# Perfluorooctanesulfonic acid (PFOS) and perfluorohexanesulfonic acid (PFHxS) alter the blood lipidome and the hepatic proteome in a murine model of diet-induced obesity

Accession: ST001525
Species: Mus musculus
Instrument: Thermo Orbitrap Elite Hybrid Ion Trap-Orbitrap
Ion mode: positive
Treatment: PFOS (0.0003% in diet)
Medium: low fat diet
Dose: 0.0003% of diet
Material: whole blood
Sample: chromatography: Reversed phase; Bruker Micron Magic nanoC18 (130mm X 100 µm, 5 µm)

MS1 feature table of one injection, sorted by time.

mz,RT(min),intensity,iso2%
652.394,33.76,1.5e3,-
383.240,33.76,1.4e3,-
445.241,33.76,1.3e3,-
383.168,33.76,1.3e3,-
395.240,33.76,1.2e3,-
383.258,33.76,1.2e3,-
414.269,33.81,2.1e4,-
357.050,33.81,5.5e3,-
389.193,33.81,3.6e3,-
405.223,33.81,2.4e3,-
378.233,33.81,2.3e3,-
427.282,33.81,2.2e3,-
353.146,33.81,1.9e3,-
369.125,33.81,1.8e3,-
371.183,33.81,1.8e3,-
379.245,33.81,1.4e3,-
592.374,33.81,1.4e3,-
358.207,33.81,1.3e3,-
406.192,33.81,1.3e3,-
365.193,33.84,4.5e3,-
379.209,33.84,2.8e3,-
387.250,33.84,2.6e3,-
409.220,33.84,2.1e3,-
393.188,33.84,2.0e3,-
431.240,33.84,1.8e3,-
463.267,33.84,1.3e3,-
491.068,33.84,1.2e3,-
666.925,33.89,2.9e3,-
492.050,33.89,2.6e3,-
719.464,33.89,2.0e3,-
427.194,33.89,2.0e3,-
353.194,33.89,2.0e3,-
375.251,33.89,2.0e3,-
503.297,33.89,1.7e3,-
363.022,33.89,1.4e3,-
406.265,33.89,1.3e3,-
501.282,33.89,1.1e3,-
359.218,33.93,9.4e3,-
385.235,33.93,3.8e3,-
361.198,33.93,3.7e3,-
477.282,33.93,3.0e3,-
381.188,33.93,2.6e3,-
375.178,33.93,2.4e3,-
383.156,33.93,2.3e3,-
457.256,33.93,2.0e3,-
409.115,33.93,1.8e3,-
501.110,33.93,1.7e3,-
369.225,33.93,1.3e3,-
691.386,33.93,1.1e3,-
455.225,33.98,5.8e3,-
417.224,33.98,2.5e3,-
369.188,33.98,2.4e3,-
433.256,33.98,2.4e3,-
407.241,33.98,2.3e3,-
389.230,33.98,2.2e3,-
415.232,33.98,2.2e3,-
407.205,33.98,1.8e3,-
595.159,33.98,1.6e3,-
561.338,33.98,1.5e3,-
397.221,33.98,1.5e3,-
633.890,33.98,1.5e3,-
381.225,33.98,1.5e3,-
445.256,33.98,1.5e3,-
449.251,33.98,1.4e3,-
493.047,33.98,1.4e3,-
567.048,33.98,1.3e3,-
374.080,33.98,1.1e3,-
473.057,33.98,1.1e3,-
353.173,34.01,2.0e4,-
389.251,34.01,1.0e4,-
351.214,34.01,6.4e3,-
425.215,34.01,4.5e3,-
365.136,34.01,4.3e3,-
391.209,34.01,3.9e3,-
352.267,34.01,2.6e3,-
622.899,34.01,1.9e3,-
473.251,34.01,1.5e3,-
403.209,34.01,1.4e3,-
534.318,34.01,1.2e3,-
453.173,34.01,1.2e3,-
471.220,34.01,1.1e3,-
404.249,34.01,1.1e3,-
478.000,34.01,9.4e2,-
367.136,34.07,9.5e3,-
351.178,34.07,6.0e3,-
426.291,34.07,3.0e3,-
395.259,34.07,2.8e3,-
445.292,34.07,2.4e3,-
481.156,34.07,2.4e3,-
379.172,34.07,2.3e3,-
397.274,34.07,2.1e3,-
421.220,34.07,2.1e3,-
678.417,34.07,1.6e3,-
608.368,34.07,1.5e3,-
653.926,34.07,1.2e3,-
447.235,34.07,1.2e3,-
369.012,34.07,1.1e3,-
374.114,34.10,1.5e4,-
459.271,34.10,3.8e3,-
623.154,34.10,2.3e3,-
395.204,34.10,1.8e3,-
385.220,34.10,1.0e3,-
375.155,34.12,2.4e4,-
441.152,34.12,1.1e4,-
399.021,34.12,7.0e3,-
353.230,34.12,5.5e3,-
401.230,34.12,4.3e3,-
362.024,34.12,3.1e3,-
552.329,34.12,2.7e3,-
379.263,34.12,2.2e3,-
367.085,34.12,1.9e3,-
675.939,34.12,1.5e3,-
350.202,34.12,1.4e3,-
482.154,34.12,1.3e3,-
545.344,34.12,1.2e3,-
369.240,34.12,1.2e3,-
437.251,34.12,1.2e3,-
517.298,34.12,1.2e3,-
353.100,34.16,6.9e3,-
480.157,34.16,6.7e3,-
461.287,34.16,3.8e3,-
392.288,34.16,2.7e3,-
428.322,34.16,2.0e3,-
359.182,34.16,1.9e3,-
600.886,34.16,1.6e3,-
355.245,34.16,1.5e3,-
393.014,34.21,1.9e4,9
449.167,34.21,1.9e4,-
389.112,34.21,1.5e4,15
421.256,34.21,1.1e4,-
501.077,34.21,7.9e3,-
375.097,34.21,7.7e3,-
447.099,34.21,5.4e3,-
353.040,34.21,5.3e3,-
371.316,34.21,4.8e3,-
473.076,34.21,3.2e3,-
363.252,34.21,2.8e3,-
381.261,34.21,2.7e3,-
533.096,34.21,2.1e3,-
401.058,34.21,2.0e3,-
461.212,34.21,1.7e3,-
395.105,34.21,1.6e3,-
419.315,34.21,1.6e3,-
474.039,34.21,1.6e3,-
399.005,34.21,1.2e3,-
470.794,34.21,1.1e3,-
375.047,34.28,7.5e3,-
371.240,34.28,5.8e3,-
438.197,34.28,3.7e3,-
536.334,34.28,2.8e3,-
435.235,34.28,2.7e3,-
429.246,34.28,2.3e3,-
369.125,34.28,1.9e3,-
365.106,34.28,1.9e3,-
399.214,34.28,1.5e3,-
401.287,34.28,1.1e3,-
475.037,34.28,1.0e3,-
531.129,34.34,1.8e4,-
365.170,34.34,1.3e4,-
443.151,34.34,6.3e3,-
373.220,34.34,2.7e3,-
401.267,34.34,2.2e3,-
387.088,34.34,1.5e3,-
358.048,34.34,1.4e3,-
398.082,34.34,1.2e3,-
636.147,34.34,1.2e3,-
563.375,34.42,3.9e3,-
441.261,34.42,1.6e3,-
691.416,34.42,1.5e3,-
470.086,34.42,1.1e3,-
463.303,34.47,7.7e3,-
419.277,34.47,3.6e3,-
658.412,34.47,3.1e3,-
698.466,34.47,2.2e3,-
702.939,34.47,2.0e3,-
543.328,34.47,1.6e3,-
743.955,34.47,1.6e3,-
451.230,34.47,1.3e3,-
741.978,34.47,1.2e3,-
537.148,34.53,4.6e3,-
387.289,34.53,2.2e3,-
675.438,34.53,2.2e3,-
585.374,34.53,1.9e3,-
733.466,34.53,1.8e3,-
722.444,34.53,1.6e3,-
551.017,34.53,1.5e3,-
748.452,34.53,1.4e3,-
787.522,34.53,1.4e3,-
763.490,34.53,1.3e3,-
702.406,34.53,1.2e3,-
746.523,34.53,1.2e3,-
560.333,34.53,1.1e3,-
396.068,34.53,1.1e3,-
437.193,34.58,1.6e4,-
415.087,34.58,3.9e3,-
688.938,34.58,2.8e3,-
637.107,34.58,1.5e3,-
564.108,34.58,1.5e3,-
699.929,34.61,2.3e3,-
370.314,34.61,2.1e3,-
